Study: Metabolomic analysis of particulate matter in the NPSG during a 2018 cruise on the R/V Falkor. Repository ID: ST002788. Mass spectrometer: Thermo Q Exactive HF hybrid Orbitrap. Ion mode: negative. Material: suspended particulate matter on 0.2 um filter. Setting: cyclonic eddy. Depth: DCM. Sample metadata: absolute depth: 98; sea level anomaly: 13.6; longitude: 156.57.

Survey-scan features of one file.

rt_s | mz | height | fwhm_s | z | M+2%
486 | 373.872 | 1.4e5 | 20 | - | -
487 | 210.931 | 3.8e5 | 31 | - | -
487 | 61.010 | 1.5e5 | 7 | - | -
487 | 298.889 | 1.1e5 | 16 | - | -
487 | 235.119 | 1.1e5 | 15 | - | -
487 | 256.236 | 8.4e4 | 28 | - | -
488 | 60.967 | 6.6e5 | 11 | - | -
488 | 60.869 | 3.9e5 | 10 | - | -
488 | 61.017 | 2.7e5 | 15 | - | -
488 | 83.049 | 9.4e4 | 34 | - | -
489 | 61.017 | 6.1e5 | 8 | - | -
489 | 179.867 | 1.6e5 | 36 | - | -
489 | 235.082 | 9.1e4 | 15 | - | -
490 | 169.833 | 2.8e5 | 38 | - | -
490 | 336.899 | 2.1e5 | 16 | - | -
490 | 61.010 | 9.7e4 | 21 | - | -
490 | 159.905 | 9.0e4 | 18 | - | -
491 | 177.869 | 2.9e5 | 25 | - | -
492 | 167.836 | 2.6e5 | 31 | - | -
492 | 171.831 | 1.7e5 | 27 | - | -
492 | 249.098 | 1.0e5 | 29 | - | -
492 | 363.166 | 8.5e4 | 18 | - | -
492 | 196.025 | 8.1e4 | 18 | - | -
492 | 286.912 | 2.8e5 | 30 | - | -
492 | 60.947 | 1.8e5 | 11 | - | -
492 | 173.842 | 1.7e5 | 21 | - | -
492 | 333.156 | 1.6e5 | 17 | - | -
492 | 229.108 | 1.1e5 | 46 | - | -
492 | 61.009 | 8.7e4 | 21 | - | -
493 | 134.864 | 5.9e5 | 57 | - | -
493 | 155.910 | 3.6e5 | 55 | - | -
493 | 178.833 | 2.9e5 | 20 | - | -
493 | 157.907 | 2.7e5 | 49 | - | -
493 | 136.862 | 2.7e5 | 50 | - | -
493 | 311.912 | 1.9e5 | 29 | - | -
493 | 276.932 | 1.4e5 | 37 | - | -
493 | 212.948 | 1.2e5 | 30 | - | -
493 | 217.072 | 9.6e4 | 39 | - | -
493 | 60.977 | 7.8e4 | 20 | - | -
494 | 61.002 | 3.2e5 | 9 | - | -
494 | 172.957 | 1.5e5 | 32 | - | -
494 | 61.036 | 1.4e5 | 9 | - | -
494 | 259.921 | 1.1e5 | 30 | - | -
494 | 271.119 | 8.3e4 | 35 | - | -
495 | 65.013 | 3.1e5 | 16 | - | -
495 | 121.051 | 2.8e5 | 5 | - | -
495 | 136.051 | 2.6e5 | 6 | - | -
495 | 133.051 | 2.2e5 | 24 | - | -
495 | 186.078 | 2.1e5 | 5 | - | -
495 | 122.035 | 1.9e5 | 6 | - | -
495 | 65.997 | 1.9e5 | 6 | - | -
495 | 175.871 | 1.7e5 | 10 | - | -
495 | 124.051 | 1.6e5 | 12 | - | -
495 | 93.008 | 1.3e5 | 24 | - | -
495 | 209.934 | 1.3e5 | 18 | - | -
495 | 149.046 | 1.1e5 | 7 | - | -
495 | 95.024 | 1.1e5 | 11 | - | -
495 | 146.035 | 1.0e5 | 7 | - | -
495 | 190.816 | 7.2e4 | 23 | - | -
496 | 92.024 | 3.3e5 | 4 | - | -
496 | 131.035 | 2.6e5 | 12 | - | -
496 | 134.035 | 2.5e5 | 11 | - | -
496 | 232.925 | 2.3e5 | 32 | - | -
496 | 107.024 | 1.8e5 | 7 | - | -
496 | 147.067 | 1.5e5 | 13 | - | -
496 | 90.009 | 1.3e5 | 16 | - | -
496 | 390.886 | 7.5e4 | 6 | - | -
496 | 184.062 | 7.3e4 | 15 | - | -
497 | 312.909 | 6.7e5 | 32 | 1 | 49
497 | 138.874 | 5.4e5 | 41 | - | -
497 | 61.004 | 1.2e5 | 16 | - | -
497 | 60.980 | 1.0e5 | 11 | - | -
498 | 180.044 | 1.2e5 | 10 | - | -
498 | 71.013 | 9.0e4 | 18 | - | -
499 | 136.877 | 4.5e5 | 38 | - | -
499 | 130.040 | 2.7e5 | 12 | - | -
499 | 94.956 | 1.5e5 | 51 | - | -
499 | 321.156 | 9.6e4 | 38 | - | -
499 | 127.075 | 7.7e4 | 20 | - | -
500 | 329.923 | 2.0e5 | 33 | - | -
500 | 140.872 | 1.9e5 | 33 | - | -
500 | 113.060 | 9.3e4 | 14 | - | -
500 | 60.974 | 8.3e4 | 11 | - | -
501 | 258.921 | 4.5e5 | 41 | - | -
501 | 247.082 | 9.0e4 | 30 | - | -
502 | 60.870 | 2.4e5 | 11 | - | -
502 | 212.940 | 1.3e5 | 15 | - | -
502 | 257.925 | 1.3e5 | 41 | - | -
502 | 214.937 | 1.0e5 | 20 | - | -
502 | 84.008 | 1.0e5 | 26 | - | -
502 | 305.125 | 8.6e4 | 34 | - | -
502 | 319.140 | 7.6e4 | 40 | - | -
502 | 247.119 | 7.5e4 | 51 | - | -
503 | 127.050 | 2.7e5 | 16 | - | -
503 | 293.176 | 8.1e4 | 18 | - | -
504 | 61.027 | 9.2e4 | 9 | - | -
504 | 160.051 | 8.5e4 | 9 | - | -
504 | 60.974 | 8.3e4 | 22 | - | -
505 | 92.959 | 3.0e5 | 53 | - | -
505 | 60.016 | 1.0e5 | 23 | - | -
505 | 303.145 | 8.4e4 | 30 | - | -
506 | 60.967 | 4.5e5 | 5 | - | -
506 | 332.916 | 3.7e5 | 32 | - | -
506 | 199.954 | 8.1e4 | 31 | - | -
506 | 235.082 | 8.0e4 | 22 | - | -
506 | 331.919 | 2.1e5 | 32 | - | -
506 | 156.997 | 1.0e5 | 22 | - | -
507 | 234.931 | 9.3e4 | 29 | - | -
509 | 187.097 | 2.1e5 | 35 | - | -
510 | 126.903 | 1.7e5 | 57 | - | -
510 | 307.140 | 1.5e5 | 41 | - | -
510 | 254.939 | 1.2e5 | 33 | - | -
510 | 108.019 | 1.1e5 | 7 | - | -
510 | 196.801 | 7.2e4 | 32 | - | -
512 | 197.958 | 1.4e5 | 46 | - | -
515 | 61.027 | 9.3e4 | 26 | - | -
517 | 198.954 | 5.6e5 | 56 | - | -
518 | 60.967 | 3.3e5 | 6 | - | -
519 | 132.867 | 6.7e5 | 22 | - | -
519 | 252.942 | 2.3e5 | 42 | - | -
519 | 61.017 | 1.2e5 | 18 | - | -
520 | 61.036 | 8.0e4 | 14 | - | -
522 | 246.057 | 1.7e5 | 44 | - | -
523 | 133.051 | 1.3e5 | 5 | - | -
523 | 219.045 | 8.7e4 | 27 | - | -
524 | 217.048 | 2.7e5 | 24 | - | -
529 | 289.070 | 3.5e5 | 15 | 1 | 30
535 | 132.056 | 2.7e5 | 8 | - | -
535 | 92.024 | 2.2e5 | 9 | - | -
535 | 109.040 | 1.9e5 | 9 | - | -
535 | 65.013 | 1.4e5 | 9 | - | -
535 | 68.013 | 1.2e5 | 11 | - | -
535 | 163.062 | 1.1e5 | 9 | - | -
535 | 66.009 | 1.1e5 | 7 | - | -
536 | 96.921 | 2.2e5 | 60 | - | -
541 | 83.024 | 4.8e5 | 12 | - | -
541 | 148.051 | 1.6e5 | 9 | - | -
541 | 131.035 | 1.3e5 | 7 | - | -
541 | 90.009 | 9.3e4 | 11 | - | -
542 | 108.919 | 8.2e4 | 15 | - | -
545 | 123.901 | 1.7e5 | 34 | - | -
545 | 125.899 | 7.3e4 | 25 | - | -
548 | 167.012 | 1.1e5 | 18 | - | -
550 | 167.020 | 1.3e5 | 11 | - | -
552 | 598.493 | 7.9e4 | 14 | - | -
554 | 461.991 | 9.3e4 | 24 | - | -
554 | 488.493 | 9.2e4 | 21 | - | -
554 | 299.986 | 8.8e4 | 25 | - | -
554 | 383.485 | 7.9e4 | 22 | - | -
554 | 784.004 | 7.8e4 | 7 | - | -
554 | 174.045 | 7.3e4 | 5 | - | -
555 | 329.483 | 2.7e5 | 22 | - | -
555 | 354.986 | 1.9e5 | 22 | - | -
555 | 301.983 | 1.9e5 | 27 | - | -
555 | 836.676 | 1.7e5 | 16 | 1 | -
555 | 839.338 | 1.7e5 | 15 | - | -
555 | 464.987 | 1.3e5 | 24 | 1 | -
555 | 199.970 | 1.2e5 | 22 | - | -
555 | 785.003 | 1.0e5 | 9 | 1 | -
555 | 659.333 | 1.0e5 | 14 | - | -
555 | 658.667 | 8.8e4 | 16 | - | -
555 | 491.489 | 8.6e4 | 22 | - | -
555 | 436.488 | 7.9e4 | 10 | - | -
555 | 624.995 | 7.8e4 | 11 | - | -
556 | 197.973 | 5.1e5 | 24 | - | -
556 | 125.945 | 3.2e5 | 22 | - | -
556 | 694.668 | 1.8e5 | 18 | - | -
556 | 498.991 | 1.8e5 | 11 | - | -
556 | 498.325 | 1.5e5 | 12 | - | -
556 | 91.966 | 1.4e5 | 21 | - | -
556 | 327.486 | 1.3e5 | 19 | - | -
556 | 515.993 | 1.2e5 | 23 | - | -
556 | 250.976 | 1.2e5 | 28 | - | -
556 | 232.925 | 1.2e5 | 7 | - | -
556 | 357.982 | 1.1e5 | 15 | - | -
556 | 463.988 | 1.0e5 | 20 | - | -
556 | 460.993 | 1.0e5 | 27 | - | -
556 | 677.000 | 8.5e4 | 19 | - | -
556 | 496.994 | 8.4e4 | 10 | - | -
556 | 658.001 | 8.1e4 | 12 | - | -
556 | 358.980 | 7.6e4 | 25 | - | -
557 | 144.969 | 4.8e5 | 22 | - | -
557 | 123.948 | 3.5e5 | 22 | - | -
557 | 328.485 | 2.3e5 | 22 | - | -
557 | 208.934 | 2.2e5 | 8 | - | -
557 | 106.922 | 2.1e5 | 22 | - | -
557 | 356.983 | 1.9e5 | 22 | - | -
557 | 695.999 | 1.9e5 | 13 | - | -
557 | 303.980 | 1.5e5 | 29 | - | -
557 | 127.942 | 1.2e5 | 17 | - | -
557 | 697.331 | 1.2e5 | 12 | - | -
557 | 246.982 | 1.2e5 | 25 | - | -
557 | 286.912 | 1.1e5 | 7 | - | -
557 | 210.931 | 1.1e5 | 7 | - | -
557 | 692.671 | 9.8e4 | 18 | 1 | -
557 | 110.916 | 7.9e4 | 18 | - | -
557 | 800.674 | 7.3e4 | 17 | - | -
558 | 148.863 | 3.9e5 | 30 | - | -
558 | 128.998 | 3.4e5 | 4 | - | -
558 | 130.995 | 2.2e5 | 4 | - | -
